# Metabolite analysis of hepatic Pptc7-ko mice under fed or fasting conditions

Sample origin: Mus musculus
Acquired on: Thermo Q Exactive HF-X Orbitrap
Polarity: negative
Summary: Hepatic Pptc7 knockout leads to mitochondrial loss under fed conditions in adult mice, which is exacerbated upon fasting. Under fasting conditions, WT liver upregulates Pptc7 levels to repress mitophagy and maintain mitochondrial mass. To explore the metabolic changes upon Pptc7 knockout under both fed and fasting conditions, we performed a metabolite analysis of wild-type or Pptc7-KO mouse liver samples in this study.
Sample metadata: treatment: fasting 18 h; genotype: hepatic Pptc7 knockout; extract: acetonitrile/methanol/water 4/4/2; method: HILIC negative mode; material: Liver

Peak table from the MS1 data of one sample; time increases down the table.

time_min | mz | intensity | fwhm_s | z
5.18 | 267.108 | 2.4e6 | 26 | -
5.18 | 79.956 | 1.1e6 | 8 | -
5.19 | 85.003 | 1.8e6 | 12 | -
5.20 | 167.016 | 1.0e6 | 3 | -
5.22 | 248.021 | 1.4e6 | 37 | -
5.22 | 79.956 | 1.2e6 | 3 | -
5.22 | 103.059 | 7.6e5 | 14 | -
5.23 | 516.281 | 6.8e5 | 7 | -
5.24 | 166.155 | 8.0e5 | 3 | -
5.24 | 103.106 | 7.6e5 | 3 | -
5.25 | 119.975 | 2.3e6 | 12 | -
5.25 | 106.980 | 1.1e6 | 45 | -
5.25 | 103.020 | 6.5e5 | 3 | -
5.27 | 301.005 | 1.7e6 | 17 | -
5.27 | 224.085 | 1.5e6 | 21 | -
5.27 | 79.956 | 1.2e6 | 5 | -
5.27 | 167.016 | 1.2e6 | 7 | -
5.30 | 163.060 | 3.4e6 | 23 | 1
5.30 | 116.928 | 2.9e6 | 9 | -
5.30 | 85.003 | 1.8e6 | 3 | -
5.30 | 116.024 | 1.7e6 | 26 | -
5.30 | 226.056 | 1.4e6 | 18 | -
5.30 | 91.029 | 9.5e5 | 6 | -
5.30 | 166.056 | 7.3e5 | 30 | -
5.31 | 206.066 | 1.6e6 | 20 | 1
5.31 | 199.037 | 6.6e5 | 17 | -
5.34 | 166.054 | 7.1e5 | 7 | -
5.35 | 165.978 | 7.9e5 | 10 | -
5.36 | 167.016 | 1.1e6 | 4 | -
5.38 | 116.927 | 2.8e6 | 3 | -
5.38 | 119.975 | 2.5e6 | 16 | -
5.38 | 250.995 | 1.5e6 | 41 | -
5.38 | 79.956 | 1.3e6 | 11 | -
5.40 | 91.029 | 1.0e6 | 5 | -
5.42 | 130.086 | 5.7e5 | 47 | -
5.46 | 116.927 | 2.8e6 | 6 | -
5.47 | 85.003 | 1.9e6 | 17 | -
5.47 | 167.016 | 9.6e5 | 15 | -
5.49 | 166.158 | 7.6e5 | 5 | -
5.50 | 165.879 | 1.8e6 | 14 | -
5.50 | 102.971 | 7.6e5 | 14 | -
5.53 | 116.927 | 2.7e6 | 2 | -
5.53 | 135.970 | 2.6e6 | 35 | -
5.53 | 71.013 | 1.9e6 | 4 | -
5.53 | 192.066 | 7.1e5 | 59 | -
5.56 | 166.053 | 6.4e5 | 8 | -
5.56 | 165.977 | 5.8e5 | 19 | -
5.58 | 365.233 | 6.1e5 | 43 | -
5.59 | 116.927 | 2.8e6 | 36 | -
5.60 | 124.001 | 1.7e6 | 60 | -
5.60 | 79.956 | 8.1e5 | 5 | -
5.62 | 91.029 | 1.1e6 | 4 | -
5.64 | 135.970 | 2.5e6 | 4 | -
5.64 | 516.288 | 1.4e6 | 5 | -
5.65 | 85.003 | 1.8e6 | 5 | -
5.68 | 142.020 | 1.7e6 | 4 | -
5.70 | 140.908 | 6.9e5 | 19 | -
5.70 | 154.876 | 6.5e5 | 19 | -
5.70 | 146.850 | 6.3e5 | 19 | -
5.71 | 124.001 | 1.6e6 | 7 | -
5.71 | 79.956 | 6.2e5 | 13 | -
5.72 | 135.970 | 2.4e6 | 5 | -
5.73 | 85.003 | 1.8e6 | 4 | -
5.73 | 116.024 | 1.7e6 | 9 | -
5.73 | 134.046 | 1.3e6 | 122 | -
5.74 | 91.029 | 9.9e5 | 5 | -
5.76 | 215.023 | 7.9e5 | 51 | -
5.81 | 177.040 | 1.6e6 | 20 | 1
5.81 | 226.083 | 8.2e5 | 16 | -
5.84 | 91.029 | 9.9e5 | 5 | -
5.85 | 119.975 | 2.2e6 | 8 | -
5.85 | 71.013 | 1.6e6 | 22 | -
5.86 | 93.008 | 1.5e6 | 52 | -
5.89 | 91.029 | 1.0e6 | 2 | -
5.92 | 774.544 | 5.6e5 | 22 | -
5.93 | 91.029 | 1.0e6 | 3 | -
5.94 | 119.975 | 2.2e6 | 4 | -
5.94 | 162.939 | 1.4e6 | 273 | -
5.99 | 516.288 | 2.5e6 | 20 | -
5.99 | 723.479 | 9.1e5 | 29 | -
5.99 | 85.003 | 2.2e6 | 23 | -
5.99 | 746.513 | 1.5e6 | 19 | -
5.99 | 748.527 | 6.9e5 | 17 | -
5.99 | 750.544 | 6.3e5 | 18 | 1
6.02 | 596.287 | 2.5e6 | 63 | 1
6.02 | 723.981 | 8.4e5 | 29 | -
6.02 | 747.517 | 7.9e5 | 15 | -
6.06 | 91.029 | 1.1e6 | 6 | -
6.09 | 116.024 | 1.6e6 | 7 | -
6.12 | 168.033 | 3.3e6 | 15 | 1
6.13 | 84.950 | 3.1e6 | 59 | -
6.16 | 91.029 | 1.1e6 | 4 | -
6.17 | 116.927 | 2.4e6 | 3 | -
6.17 | 723.516 | 6.6e5 | 25 | 1
6.18 | 158.081 | 2.6e6 | 65 | -
6.18 | 516.288 | 2.4e6 | 31 | -
6.19 | 116.024 | 1.7e6 | 8 | -
6.21 | 722.513 | 1.4e6 | 23 | -
6.21 | 517.284 | 8.1e5 | 57 | -
6.21 | 116.927 | 2.4e6 | 2 | -
6.24 | 116.927 | 2.5e6 | 3 | -
6.25 | 84.950 | 2.9e6 | 4 | -
6.27 | 351.220 | 6.5e5 | 83 | 1
6.28 | 190.054 | 1.9e6 | 24 | -
6.28 | 870.527 | 7.3e5 | 19 | -
6.29 | 162.981 | 1.9e6 | 366 | -
6.33 | 93.008 | 1.3e6 | 49 | -
6.34 | 116.927 | 2.4e6 | 7 | -
6.34 | 116.024 | 1.8e6 | 7 | -
6.34 | 91.029 | 1.1e6 | 12 | -
6.36 | 135.970 | 3.3e6 | 49 | -
6.42 | 119.975 | 2.4e6 | 28 | -
6.42 | 85.003 | 2.0e6 | 17 | -
6.42 | 98.024 | 1.6e6 | 22 | -
6.42 | 872.541 | 6.3e5 | 14 | -
6.43 | 786.508 | 1.8e6 | 19 | 1
6.43 | 530.279 | 1.2e6 | 54 | -
6.43 | 114.935 | 1.2e6 | 27 | -
6.43 | 485.282 | 1.1e6 | 55 | -
6.43 | 122.975 | 1.1e6 | 50 | -
6.43 | 846.524 | 8.4e5 | 21 | 1
6.43 | 776.523 | 7.3e5 | 13 | -
6.43 | 849.545 | 5.7e5 | 13 | 1
6.44 | 116.024 | 1.8e6 | 7 | -
6.44 | 192.069 | 1.1e6 | 42 | -
6.45 | 116.927 | 2.2e6 | 6 | -
6.47 | 98.024 | 1.6e6 | 3 | -
6.47 | 848.541 | 1.2e6 | 19 | -
6.49 | 91.029 | 1.0e6 | 2 | -
6.49 | 724.485 | 8.3e5 | 29 | -
6.51 | 761.496 | 1.2e6 | 14 | -
6.51 | 489.277 | 5.5e5 | 56 | -
6.52 | 98.024 | 1.9e6 | 6 | -
6.52 | 936.473 | 7.0e5 | 13 | -
6.53 | 119.975 | 2.5e6 | 5 | -
6.53 | 85.003 | 2.0e6 | 8 | -
6.53 | 199.996 | 1.3e6 | 42 | -
6.54 | 760.492 | 2.6e6 | 15 | -
6.54 | 844.511 | 2.5e6 | 13 | 1
6.54 | 516.289 | 1.9e6 | 9 | -
6.54 | 954.535 | 6.1e5 | 13 | 1
6.55 | 752.524 | 9.4e5 | 15 | 1
6.55 | 724.988 | 5.8e5 | 20 | -
6.57 | 119.975 | 2.2e6 | 3 | -
6.57 | 197.031 | 9.3e5 | 23 | -
6.61 | 91.029 | 9.7e5 | 2 | -
6.62 | 98.024 | 1.7e6 | 12 | -
6.63 | 379.212 | 7.7e5 | 54 | 1
6.64 | 736.492 | 3.2e6 | 13 | 1
6.64 | 119.975 | 2.6e6 | 21 | -
6.64 | 135.970 | 2.5e6 | 14 | -
6.64 | 116.927 | 2.1e6 | 3 | -
6.64 | 820.511 | 1.2e6 | 10 | 1
6.64 | 179.034 | 7.7e5 | 45 | -
6.65 | 85.003 | 1.7e6 | 14 | -
6.67 | 372.865 | 8.2e5 | 29 | -
6.70 | 156.066 | 1.2e6 | 9 | -
6.72 | 822.526 | 9.9e5 | 9 | 1
6.73 | 744.547 | 1.4e6 | 12 | 1
6.73 | 430.835 | 9.2e5 | 91 | -
6.73 | 328.963 | 8.1e5 | 41 | -
6.73 | 294.942 | 7.8e5 | 34 | -
6.74 | 204.066 | 1.2e6 | 20 | -
6.74 | 91.029 | 9.5e5 | 8 | -
6.75 | 111.008 | 2.9e6 | 60 | -
6.79 | 743.542 | 4.8e6 | 12 | -
6.79 | 712.492 | 2.5e6 | 9 | 1
6.79 | 717.524 | 7.8e5 | 7 | -
6.79 | 728.524 | 6.8e5 | 5 | 1
6.79 | 208.934 | 6.2e5 | 44 | -
6.79 | 824.539 | 6.1e5 | 9 | -
6.80 | 84.950 | 3.2e6 | 46 | -
6.80 | 797.514 | 5.9e5 | 7 | -
6.82 | 116.927 | 2.3e6 | 15 | -
6.82 | 274.880 | 9.3e5 | 24 | -
6.82 | 140.985 | 7.1e5 | 15 | -
6.82 | 159.964 | 6.8e5 | 236 | -
6.83 | 178.017 | 5.3e6 | 25 | 1
6.83 | 135.970 | 2.5e6 | 32 | -
6.83 | 156.998 | 2.3e6 | 152 | -
6.83 | 116.024 | 1.9e6 | 21 | -
6.83 | 796.511 | 1.3e6 | 7 | -
6.83 | 91.029 | 1.1e6 | 10 | -
6.83 | 256.019 | 1.0e6 | 46 | -
6.84 | 124.001 | 2.0e6 | 58 | -
6.84 | 85.003 | 1.8e6 | 6 | -
6.86 | 209.045 | 6.0e5 | 33 | -
6.86 | 305.023 | 1.2e6 | 24 | -
6.86 | 293.945 | 1.2e6 | 26 | -
6.86 | 512.268 | 8.4e5 | 14 | 1
6.86 | 647.344 | 6.6e5 | 10 | 1
6.86 | 235.921 | 6.0e5 | 26 | -
6.87 | 370.868 | 4.1e6 | 31 | 1
6.87 | 235.953 | 3.9e6 | 43 | -
6.87 | 207.993 | 1.2e6 | 13 | -
6.87 | 313.931 | 1.2e6 | 34 | -
6.87 | 524.278 | 1.1e6 | 34 | 1
6.87 | 310.956 | 9.4e5 | 27 | -
6.87 | 148.969 | 8.6e5 | 76 | -
6.87 | 234.928 | 8.3e5 | 27 | -
